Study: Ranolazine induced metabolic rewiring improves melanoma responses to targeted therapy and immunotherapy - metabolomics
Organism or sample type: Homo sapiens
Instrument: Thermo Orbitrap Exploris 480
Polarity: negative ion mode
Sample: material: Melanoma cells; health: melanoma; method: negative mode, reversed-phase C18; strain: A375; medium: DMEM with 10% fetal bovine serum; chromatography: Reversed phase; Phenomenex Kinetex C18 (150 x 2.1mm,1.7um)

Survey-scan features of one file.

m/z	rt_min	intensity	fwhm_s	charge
700.955	0.78	2.8e5	2	-
710.957	0.78	2.0e5	2	-
763.463	0.78	1.8e5	3	2
546.980	0.78	1.5e5	3	-
601.978	0.78	1.4e5	4	-
818.928	0.78	1.3e5	4	-
900.971	0.78	1.2e5	2	-
360.989	0.78	4.7e5	9	-
579.966	0.78	4.4e5	3	-
778.992	0.78	4.1e5	5	-
576.952	0.78	2.8e5	8	-
717.966	0.78	2.0e5	5	-
788.938	0.78	1.8e5	6	-
346.974	0.78	1.5e5	10	-
685.931	0.78	1.3e5	4	-
668.958	0.78	1.2e5	5	-
238.994	0.78	1.1e5	3	-
682.467	0.78	1.1e5	2	-
705.926	0.78	9.0e4	6	-
926.967	0.79	4.9e5	5	-
830.948	0.79	4.2e5	5	-
884.956	0.79	3.0e5	5	-
755.953	0.79	2.6e5	5	1
751.960	0.79	2.4e5	3	-
722.967	0.79	2.3e5	2	-
770.948	0.79	2.0e5	2	-
628.477	0.79	2.0e5	3	-
942.941	0.79	1.9e5	4	-
640.936	0.79	1.5e5	2	-
592.954	0.79	1.5e5	5	-
763.940	0.79	1.4e5	2	-
703.951	0.79	1.4e5	2	-
774.942	0.79	1.4e5	3	-
908.917	0.79	1.3e5	3	-
640.458	0.79	8.8e4	3	-
546.962	0.79	3.6e5	7	-
720.950	0.79	3.3e5	5	-
113.993	0.79	3.1e5	3	-
654.962	0.79	2.3e5	5	-
591.947	0.79	2.3e5	5	-
